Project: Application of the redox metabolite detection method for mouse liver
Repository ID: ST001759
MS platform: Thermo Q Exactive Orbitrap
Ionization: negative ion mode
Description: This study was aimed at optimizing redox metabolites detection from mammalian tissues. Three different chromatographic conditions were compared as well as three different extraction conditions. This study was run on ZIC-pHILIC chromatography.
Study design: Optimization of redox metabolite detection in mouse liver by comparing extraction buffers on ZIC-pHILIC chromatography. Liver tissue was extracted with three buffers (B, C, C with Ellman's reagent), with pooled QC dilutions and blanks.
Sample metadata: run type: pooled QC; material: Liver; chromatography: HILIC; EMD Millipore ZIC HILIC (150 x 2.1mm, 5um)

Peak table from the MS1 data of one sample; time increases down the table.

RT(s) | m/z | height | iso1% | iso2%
131 | 166.041 | 3.2e4 | - | -
131 | 200.129 | 3.0e4 | - | -
131 | 250.153 | 2.5e4 | - | -
131 | 194.869 | 2.3e4 | - | -
131 | 72.970 | 2.1e4 | - | -
131 | 142.051 | 1.9e4 | - | -
131 | 179.072 | 1.7e4 | - | -
133 | 242.176 | 7.7e4 | - | -
133 | 513.272 | 5.0e4 | - | -
133 | 132.868 | 4.9e4 | - | -
133 | 269.212 | 3.2e4 | - | -
133 | 221.155 | 3.0e4 | - | -
133 | 134.865 | 3.0e4 | - | -
133 | 100.040 | 3.0e4 | - | -
133 | 96.970 | 2.3e4 | - | -
133 | 431.218 | 2.3e4 | - | -
133 | 298.047 | 2.2e4 | - | -
133 | 123.009 | 2.1e4 | - | -
133 | 162.983 | 2.0e4 | - | -
133 | 166.015 | 2.0e4 | - | -
133 | 144.975 | 1.8e4 | - | -
133 | 269.139 | 1.8e4 | - | -
134 | 361.203 | 4.1e4 | - | -
134 | 295.264 | 1.8e4 | - | -
134 | 141.056 | 2.8e4 | - | -
134 | 236.078 | 2.2e4 | - | -
134 | 321.174 | 2.1e4 | - | -
134 | 83.014 | 2.1e4 | - | -
134 | 97.030 | 2.0e4 | - | -
134 | 280.207 | 1.8e4 | - | -
136 | 96.977 | 1.2e5 | - | -
136 | 292.192 | 2.8e4 | - | -
136 | 163.077 | 2.5e4 | - | -
136 | 395.390 | 2.3e4 | - | -
137 | 169.087 | 5.5e4 | - | -
137 | 186.114 | 3.4e4 | - | -
137 | 149.995 | 3.3e4 | - | -
137 | 187.007 | 2.9e4 | - | -
137 | 181.087 | 2.0e4 | - | -
139 | 398.102 | 1.3e5 | 25 | 33
